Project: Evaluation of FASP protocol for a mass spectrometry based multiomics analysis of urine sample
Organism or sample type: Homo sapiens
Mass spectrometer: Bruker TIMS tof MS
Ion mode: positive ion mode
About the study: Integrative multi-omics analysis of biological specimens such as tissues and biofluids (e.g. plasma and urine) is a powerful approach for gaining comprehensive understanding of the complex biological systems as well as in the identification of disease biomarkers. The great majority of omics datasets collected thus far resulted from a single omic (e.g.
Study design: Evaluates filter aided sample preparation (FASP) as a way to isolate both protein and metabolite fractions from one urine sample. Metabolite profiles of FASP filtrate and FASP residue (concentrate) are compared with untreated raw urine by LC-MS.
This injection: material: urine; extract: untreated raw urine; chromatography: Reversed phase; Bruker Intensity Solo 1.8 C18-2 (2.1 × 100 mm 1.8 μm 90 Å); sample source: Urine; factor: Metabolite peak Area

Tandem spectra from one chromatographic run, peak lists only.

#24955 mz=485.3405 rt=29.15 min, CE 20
| Ion m/z | Abund |
| ----- | ----- |
| 153.0926 | 20 |
| 167.1628 | 46 |
| 170.0831 | 20 |
| 200.8427 | 20 |
| 209.1136 | 100 |
| 216.0853 | 43 |
| 261.2411 | 20 |
| 272.7355 | 20 |
| 327.9141 | 39 |
| 346.1613 | 20 |
| 365.1746 | 20 |
| 365.2800 | 63 |
| 375.2440 | 78 |
| 384.8996 | 20 |
| 441.3069 | 85 |
| 443.8177 | 96 |
| 454.0706 | 20 |

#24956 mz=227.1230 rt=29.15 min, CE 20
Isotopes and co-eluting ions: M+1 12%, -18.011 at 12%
| Ion m/z | Abund |
| ----- | ----- |
| 46.6325 | 100 |
| 49.4118 | 100 |
| 58.8383 | 100 |
| 75.8941 | 100 |
| 91.9559 | 100 |
| 103.2301 | 100 |
| 140.5452 | 100 |
| 140.7390 | 100 |
| 144.5836 | 100 |
| 145.9171 | 100 |
| 147.7531 | 100 |

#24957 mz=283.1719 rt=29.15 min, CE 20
| Ion m/z | Abund |
| ----- | ----- |
| 43.0531 | 30 |
| 45.0331 | 28 |
| 55.0508 | 97 |
| 57.0698 | 73 |
| 58.9424 | 62 |
| 59.2247 | 15 |
| 61.1463 | 15 |
| 71.0832 | 100 |
| 80.3389 | 15 |
| 81.7084 | 15 |
| 88.5163 | 15 |
| 91.3901 | 15 |
| 102.7308 | 15 |
| 119.2944 | 15 |
| 119.6792 | 15 |
| 137.0052 | 77 |
| 142.2196 | 15 |
| 143.8437 | 15 |
| 169.5895 | 15 |
| 176.8038 | 15 |
| 212.1955 | 75 |
| 215.4665 | 15 |
| 227.2132 | 15 |

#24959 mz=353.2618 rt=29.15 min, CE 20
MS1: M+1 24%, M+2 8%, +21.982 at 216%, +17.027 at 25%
| Ion m/z | Abund |
| ----- | ----- |
| 130.1106 | 22 |
| 133.9027 | 22 |
| 182.9926 | 100 |
| 218.8155 | 22 |
| 257.8027 | 22 |
| 294.1871 | 22 |
| 342.3121 | 22 |

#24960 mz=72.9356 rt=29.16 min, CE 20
| Ion m/z | Abund |
| ----- | ----- |
| 46.9744 | 15 |
| 47.2787 | 15 |
| 50.0346 | 15 |
| 54.1980 | 15 |
| 55.9334 | 66 |
| 72.9367 | 100 |

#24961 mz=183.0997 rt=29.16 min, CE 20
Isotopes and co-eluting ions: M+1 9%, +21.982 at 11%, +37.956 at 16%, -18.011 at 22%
| Ion m/z | Abund |
| ----- | ----- |
| 41.5804 | 100 |
| 61.2939 | 100 |
| 66.0795 | 100 |
| 108.1957 | 100 |
| 111.8871 | 100 |
| 133.6119 | 100 |
| 141.3961 | 100 |
| 156.3024 | 100 |
| 173.5421 | 100 |

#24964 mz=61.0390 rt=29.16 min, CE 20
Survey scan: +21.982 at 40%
| Ion m/z | Abund |
| ----- | ----- |
| 56.8801 | 100 |

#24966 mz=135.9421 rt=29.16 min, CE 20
| Ion m/z | Abund |
| ----- | ----- |
| 57.4195 | 100 |
| 62.3617 | 100 |
| 69.4640 | 100 |
| 73.5465 | 100 |
| 76.5500 | 100 |
| 80.9006 | 100 |
| 92.4238 | 100 |
| 122.1263 | 100 |

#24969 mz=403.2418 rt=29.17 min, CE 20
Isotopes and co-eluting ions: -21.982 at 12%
| Ion m/z | Abund |
| ----- | ----- |
| 73.0243 | 100 |
| 121.0625 | 66 |
| 151.1888 | 15 |
| 158.9684 | 15 |
| 211.8367 | 15 |
| 222.9265 | 16 |
| 233.0787 | 15 |
| 256.9300 | 38 |
| 264.7739 | 15 |
| 304.2077 | 15 |
| 306.8316 | 84 |
| 325.8521 | 66 |
| 356.3562 | 15 |
| 365.2076 | 15 |
| 368.2114 | 15 |
| 378.0968 | 15 |
| 393.1549 | 15 |
| 394.3307 | 15 |

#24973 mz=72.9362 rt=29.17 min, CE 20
| Ion m/z | Abund |
| ----- | ----- |
| 49.4350 | 100 |
| 50.4267 | 100 |
| 70.2206 | 100 |

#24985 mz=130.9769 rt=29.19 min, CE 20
| Ion m/z | Abund |
| ----- | ----- |
| 74.1083 | 100 |
| 75.0312 | 100 |
| 88.0084 | 100 |
| 103.9355 | 100 |

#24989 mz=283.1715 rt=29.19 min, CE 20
| Ion m/z | Abund |
| ----- | ----- |
| 41.0371 | 42 |
| 43.0527 | 38 |
| 45.0328 | 100 |
| 45.5060 | 9 |
| 50.9953 | 9 |
| 51.8089 | 9 |
| 52.0354 | 9 |
| 55.0544 | 46 |
| 67.0518 | 55 |
| 79.6992 | 9 |
| 128.8872 | 9 |
| 135.6544 | 9 |
| 168.9192 | 45 |
| 184.1003 | 9 |
| 202.3110 | 9 |
| 222.7201 | 9 |
| 233.6021 | 9 |
| 267.0142 | 26 |

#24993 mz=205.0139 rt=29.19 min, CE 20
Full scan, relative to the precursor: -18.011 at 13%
| Ion m/z | Abund |
| ----- | ----- |
| 48.9532 | 12 |
| 56.9085 | 12 |
| 58.0645 | 70 |
| 64.0108 | 12 |
| 67.0015 | 62 |
| 72.9369 | 62 |
| 84.9576 | 100 |
| 98.0337 | 12 |
| 111.0906 | 12 |
| 123.0730 | 12 |
| 123.9639 | 12 |

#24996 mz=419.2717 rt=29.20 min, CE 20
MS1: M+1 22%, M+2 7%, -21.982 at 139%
| Ion m/z | Abund |
| ----- | ----- |
| 100.9559 | 10 |
| 104.9265 | 10 |
| 107.0982 | 10 |
| 146.8299 | 10 |
| 160.9842 | 32 |
| 168.9842 | 10 |
| 238.1644 | 10 |
| 313.1823 | 10 |
| 335.0233 | 10 |
| 413.8102 | 38 |
| 419.2741 | 100 |

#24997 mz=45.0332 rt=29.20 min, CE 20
| Ion m/z | Abund |
| ----- | ----- |
| 41.5905 | 100 |

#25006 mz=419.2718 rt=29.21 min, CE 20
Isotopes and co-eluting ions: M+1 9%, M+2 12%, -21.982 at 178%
| Ion m/z | Abund |
| ----- | ----- |
| 79.9337 | 7 |
| 125.8646 | 7 |
| 130.8934 | 7 |
| 131.8590 | 7 |
| 137.9652 | 7 |
| 178.8831 | 7 |
| 225.7940 | 7 |
| 226.2429 | 7 |
| 227.8324 | 29 |
| 258.8890 | 7 |
| 261.7495 | 7 |
| 268.0628 | 7 |
| 283.3069 | 7 |
| 286.9641 | 7 |
| 287.2411 | 7 |
| 306.2177 | 7 |
| 308.1294 | 7 |
| 323.3038 | 7 |
| 341.6610 | 7 |
| 346.4187 | 7 |
| 400.3900 | 8 |
| 411.7983 | 7 |
| 419.2711 | 100 |

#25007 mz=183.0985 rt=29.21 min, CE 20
| Ion m/z | Abund |
| ----- | ----- |
| 48.0938 | 100 |
| 52.1295 | 100 |
| 60.4307 | 100 |
| 74.2491 | 100 |
| 86.7742 | 100 |
| 87.6107 | 100 |
| 136.8285 | 100 |

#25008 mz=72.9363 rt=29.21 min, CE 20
| Ion m/z | Abund |
| ----- | ----- |
| 42.5693 | 11 |
| 50.1859 | 11 |
| 52.4990 | 11 |
| 55.9332 | 100 |
| 56.7095 | 11 |
| 57.6962 | 11 |
| 65.8242 | 12 |
| 69.7683 | 11 |
| 70.1601 | 11 |
| 72.9357 | 60 |

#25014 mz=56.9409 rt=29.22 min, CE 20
| Ion m/z | Abund |
| ----- | ----- |
| 42.2990 | 100 |
| 48.5286 | 100 |

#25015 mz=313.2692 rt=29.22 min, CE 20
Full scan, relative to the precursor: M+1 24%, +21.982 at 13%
| Ion m/z | Abund |
| ----- | ----- |
| 54.0407 | 19 |
| 81.0691 | 100 |
| 120.1026 | 19 |
| 139.0140 | 19 |
| 170.9513 | 19 |
| 195.0404 | 19 |
| 227.8823 | 52 |
| 232.0481 | 19 |
| 266.8983 | 67 |

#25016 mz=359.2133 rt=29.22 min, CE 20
| Ion m/z | Abund |
| ----- | ----- |
| 79.0327 | 16 |
| 87.0420 | 76 |
| 188.2154 | 16 |
| 191.7835 | 16 |
| 239.9016 | 60 |
| 243.9677 | 49 |
| 268.1966 | 16 |
| 296.8836 | 16 |
| 297.2791 | 16 |
| 325.7672 | 16 |
| 330.8935 | 16 |
| 334.7242 | 16 |
| 341.2972 | 100 |
| 359.2097 | 31 |

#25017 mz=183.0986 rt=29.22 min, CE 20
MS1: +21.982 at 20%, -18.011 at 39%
| Ion m/z | Abund |
| ----- | ----- |
| 47.7999 | 100 |
| 50.9684 | 100 |
| 51.2043 | 100 |
| 56.4317 | 100 |
| 62.2922 | 100 |
| 73.0822 | 100 |
| 73.7812 | 100 |
| 144.2417 | 100 |
| 145.7805 | 100 |
| 171.5601 | 100 |
| 172.2690 | 100 |

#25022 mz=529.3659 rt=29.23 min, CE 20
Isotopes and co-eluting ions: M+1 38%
| Ion m/z | Abund |
| ----- | ----- |
| 49.0203 | 17 |
| 53.0380 | 100 |
| 63.9605 | 17 |
| 64.9701 | 17 |
| 94.9001 | 17 |
| 204.8360 | 17 |
| 228.2331 | 17 |
| 241.0389 | 23 |
| 243.1113 | 17 |
| 247.2039 | 90 |
| 259.1875 | 17 |
| 272.1648 | 17 |
| 281.7271 | 17 |
| 287.8967 | 17 |
| 298.3261 | 17 |
| 303.7918 | 42 |
| 312.9653 | 17 |
| 321.3568 | 17 |
| 321.8754 | 17 |
| 321.9148 | 62 |
| 363.8243 | 35 |
| 419.2826 | 17 |
| 469.5666 | 17 |
| 488.3605 | 17 |
| 495.0031 | 17 |

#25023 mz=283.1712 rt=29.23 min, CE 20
| Ion m/z | Abund |
| ----- | ----- |
| 44.0119 | 33 |
| 45.0332 | 100 |
| 48.4246 | 8 |
| 53.8214 | 8 |
| 61.3038 | 8 |
| 62.5306 | 8 |
| 83.0865 | 41 |
| 109.6639 | 8 |
| 117.2194 | 8 |
| 127.4637 | 8 |
| 144.7840 | 8 |
| 153.1260 | 36 |
| 155.1061 | 8 |
| 157.6888 | 8 |
| 178.0097 | 8 |
| 182.2156 | 8 |
| 247.2377 | 38 |
| 264.9068 | 32 |
| 265.2518 | 32 |

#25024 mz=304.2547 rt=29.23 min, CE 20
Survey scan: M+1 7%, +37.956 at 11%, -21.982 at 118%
| Ion m/z | Abund |
| ----- | ----- |
| 49.9013 | 26 |
| 68.9306 | 26 |
| 78.9000 | 26 |
| 103.0545 | 26 |
| 156.0981 | 26 |
| 159.1289 | 26 |
| 165.1204 | 26 |
| 182.9420 | 26 |
| 183.2142 | 26 |
| 206.0341 | 100 |

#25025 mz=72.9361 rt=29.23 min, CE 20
| Ion m/z | Abund |
| ----- | ----- |
| 53.0015 | 100 |
| 55.9396 | 76 |
| 60.1939 | 17 |

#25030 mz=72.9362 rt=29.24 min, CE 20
| Ion m/z | Abund |
| ----- | ----- |
| 42.4483 | 24 |
| 43.9253 | 24 |
| 47.6338 | 24 |
| 53.0837 | 24 |
| 53.5094 | 24 |
| 55.9334 | 100 |
| 58.9638 | 24 |
| 59.6221 | 24 |
| 60.6190 | 24 |
| 67.1055 | 24 |

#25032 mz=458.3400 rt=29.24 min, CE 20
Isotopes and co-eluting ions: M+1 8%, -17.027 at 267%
| Ion m/z | Abund |
| ----- | ----- |
| 89.9444 | 31 |
| 174.8235 | 100 |
| 196.2363 | 31 |
| 220.9223 | 31 |
| 236.1216 | 31 |
| 270.8595 | 31 |
| 276.8599 | 31 |
| 333.7960 | 31 |
| 345.9508 | 31 |
| 376.1434 | 31 |
| 386.4120 | 31 |
| 388.6800 | 31 |
| 409.0408 | 31 |
| 413.4073 | 31 |
| 417.6557 | 31 |

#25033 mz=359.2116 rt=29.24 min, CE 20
| Ion m/z | Abund |
| ----- | ----- |
| 43.0529 | 100 |
| 93.1292 | 18 |
| 105.0643 | 27 |
| 116.9627 | 71 |
| 122.1263 | 18 |
| 151.1270 | 18 |
| 175.1380 | 18 |
| 193.9293 | 55 |
| 196.0954 | 18 |
| 211.0916 | 18 |
| 242.0954 | 18 |
| 289.6970 | 18 |
| 297.2410 | 65 |
| 344.0183 | 18 |

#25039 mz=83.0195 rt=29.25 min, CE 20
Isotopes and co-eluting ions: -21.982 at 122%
| Ion m/z | Abund |
| ----- | ----- |
| 65.2364 | 100 |
